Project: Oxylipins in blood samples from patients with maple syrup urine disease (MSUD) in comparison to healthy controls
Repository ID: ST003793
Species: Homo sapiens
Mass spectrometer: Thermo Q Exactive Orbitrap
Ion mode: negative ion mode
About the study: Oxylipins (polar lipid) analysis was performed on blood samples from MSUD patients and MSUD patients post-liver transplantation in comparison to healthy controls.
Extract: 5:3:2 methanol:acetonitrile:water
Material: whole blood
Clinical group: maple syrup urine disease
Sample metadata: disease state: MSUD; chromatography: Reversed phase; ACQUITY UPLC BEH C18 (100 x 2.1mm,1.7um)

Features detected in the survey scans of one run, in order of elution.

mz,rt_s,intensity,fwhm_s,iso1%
131.089,124,1.2e5,15,-
544.129,124,1.0e5,6,-
571.265,124,8.6e4,2,-
114.055,124,6.3e4,35,-
116.931,124,5.5e4,2,-
189.002,124,5.5e4,6,-
511.256,124,1.4e5,2,-
430.166,124,6.0e4,3,-
225.069,125,3.9e5,6,23
476.209,125,2.7e5,7,26
514.186,125,2.0e5,10,24
209.079,125,1.1e5,5,-
441.182,125,1.0e5,4,-
125.096,125,9.3e4,6,-
530.148,125,8.9e4,5,-
516.134,125,8.3e4,4,-
522.151,125,7.9e4,4,-
532.106,125,5.8e4,3,-
498.191,125,5.3e4,4,-
272.089,125,1.1e5,15,-
343.973,125,5.3e4,18,-
329.115,125,1.2e5,5,-
317.161,125,7.4e4,10,-
528.202,126,2.3e5,6,27
419.147,126,1.3e5,3,-
273.125,126,1.2e5,5,-
524.300,126,8.1e4,35,-
476.188,126,7.6e4,6,-
769.252,126,7.0e4,7,-
570.212,126,6.9e4,18,-
650.259,126,6.9e4,25,-
548.229,126,4.1e5,5,28
245.139,126,3.4e5,5,15
297.135,126,2.1e5,6,-
488.208,126,4.1e5,4,29
319.119,126,2.9e5,4,22
579.104,126,2.1e5,3,23
175.097,126,2.0e5,6,-
585.121,126,1.4e5,4,-
716.320,126,9.9e4,3,92
615.102,126,8.7e4,4,-
174.055,126,8.1e4,5,-
597.077,126,7.8e4,3,-
533.108,126,6.8e4,4,-
618.188,126,6.2e4,25,-
593.118,127,2.1e5,4,26
553.111,127,1.6e5,4,33
595.077,127,1.1e5,4,-
257.101,127,9.6e4,6,-
563.126,127,8.9e4,4,-
598.075,127,8.3e4,4,-
510.189,127,6.8e4,5,-
341.101,127,6.8e4,3,-
130.065,127,5.4e4,3,-
647.091,127,5.3e4,2,-
626.259,127,2.0e5,20,32
216.124,127,7.2e4,16,-
582.269,127,3.7e5,6,26
474.156,127,3.5e5,4,25
496.174,127,2.4e5,9,24
417.131,127,1.7e5,5,-
670.322,127,1.3e5,6,-
624.243,127,1.2e5,11,-
261.135,127,9.9e4,9,-
562.243,127,9.8e4,24,-
481.266,127,9.5e4,5,-
534.249,127,9.4e4,8,-
181.086,127,9.0e4,7,-
269.151,127,7.6e4,5,-
690.292,127,7.2e4,27,-
418.164,127,6.7e4,1,-
606.269,127,6.4e4,16,-
240.088,127,6.1e4,3,-
156.102,128,2.3e5,8,-
164.071,128,1.1e5,26,-
225.060,128,8.6e4,9,-
608.310,129,1.6e5,3,40
150.055,129,1.0e5,13,-
194.045,129,3.0e5,8,-
608.249,129,2.3e5,20,-
211.046,129,2.0e5,3,-
165.040,129,1.6e5,6,-
129.091,129,8.7e4,9,-
227.092,129,8.4e4,16,-
506.218,129,5.4e4,5,-
693.869,129,5.2e5,2,71
183.102,129,3.6e5,5,10
185.081,129,2.4e5,11,-
606.234,129,9.8e4,15,-
222.077,129,9.2e4,3,-
608.285,129,8.3e4,13,-
678.210,129,5.7e4,4,-
245.049,130,2.9e5,5,-
200.092,130,2.5e5,8,-
160.975,130,1.6e5,2,-
190.087,130,9.7e4,8,-
245.067,130,5.9e4,3,-
576.223,130,5.6e4,13,-
165.091,130,5.3e4,3,-
238.077,130,3.4e5,5,23
580.254,130,1.6e5,13,-
609.252,130,8.5e4,9,-
541.266,130,5.0e5,3,29
381.107,130,2.3e5,3,-
426.162,130,9.6e4,3,-
564.258,131,2.5e5,21,-
234.077,131,1.4e5,7,-
602.194,131,1.0e5,4,63
720.303,131,5.5e4,6,-
375.120,131,5.4e4,9,-
383.154,131,4.4e5,3,21
301.166,131,1.6e5,9,-
329.115,131,1.5e5,4,-
500.208,131,1.2e5,4,-
399.118,131,1.1e5,4,-
632.248,131,1.0e5,23,-
652.310,131,9.1e4,9,-
135.044,131,7.5e4,91,-
229.018,131,7.4e4,6,-
377.136,131,1.8e5,3,-
588.259,131,7.7e4,18,-
610.692,131,5.8e4,6,-
560.227,132,7.8e4,14,-
127.038,132,7.4e4,3,-
335.650,132,7.2e4,4,-
502.187,132,3.8e5,7,25
448.157,132,2.6e5,4,38
490.187,132,2.3e5,3,27
387.185,132,1.4e5,3,-
359.990,132,9.3e4,106,-
452.193,132,9.0e4,5,-
425.219,132,7.2e4,23,-
259.119,132,7.0e4,24,-
275.150,133,1.5e5,19,-
138.018,133,1.3e5,7,-
401.218,133,1.2e5,10,-
634.264,133,1.1e5,16,-
479.250,133,9.5e4,7,-
411.118,133,9.2e4,3,-
610.190,133,8.6e4,7,-
572.229,133,8.4e4,14,-
155.070,133,8.4e4,20,-
222.932,133,5.2e4,71,-
285.135,133,5.2e4,35,-
149.060,133,1.9e5,3,-
214.144,133,1.8e5,4,-
449.164,133,9.7e4,6,-
299.104,133,9.0e4,5,-
472.176,133,7.4e4,4,-
544.197,133,7.1e4,11,-
489.211,133,6.2e4,5,-
353.112,133,6.2e4,2,-
490.224,133,5.2e4,4,-
497.167,133,4.7e5,3,24
444.181,133,1.3e5,3,-
574.242,133,1.3e5,7,41
672.282,133,1.1e5,15,-
239.085,133,9.0e4,7,-
654.327,133,6.1e4,13,-
530.165,134,1.1e5,3,-
283.119,134,6.5e4,4,-
539.250,134,2.3e5,3,32
190.116,134,6.8e4,4,-
199.097,134,2.6e5,27,-
464.194,134,1.5e5,3,27
182.988,134,1.1e5,19,-
570.166,134,5.9e4,2,-
488.208,135,2.6e5,6,-
532.234,135,2.6e5,5,26
268.083,135,1.5e5,3,-
187.087,135,8.3e4,6,-
236.009,135,5.2e4,9,-
566.274,135,1.9e5,13,30
554.218,135,8.5e4,19,-
431.229,135,8.1e4,8,-
565.262,135,6.6e4,22,-
262.620,135,6.3e4,3,-
381.107,135,2.1e5,3,-
435.200,135,1.5e5,5,46
172.105,135,6.0e4,13,-
335.101,135,5.7e4,2,-
492.178,135,5.6e4,2,-
371.078,136,5.7e4,2,-
385.224,136,4.8e5,19,-
610.264,136,1.8e5,12,-
377.921,136,1.6e5,77,-
315.145,136,7.0e4,27,-
181.123,136,5.9e4,6,-
548.229,137,5.3e5,5,32
409.224,137,2.0e5,17,-
160.975,137,1.9e5,8,-
622.323,137,9.6e4,3,-
343.213,137,9.2e4,15,-
638.318,137,8.0e4,2,-
127.075,137,7.7e4,38,-
366.102,137,6.2e4,2,-
722.319,137,5.3e4,4,-
133.065,137,1.4e5,4,-
139.001,137,7.4e4,3,-
385.169,137,4.0e5,3,20
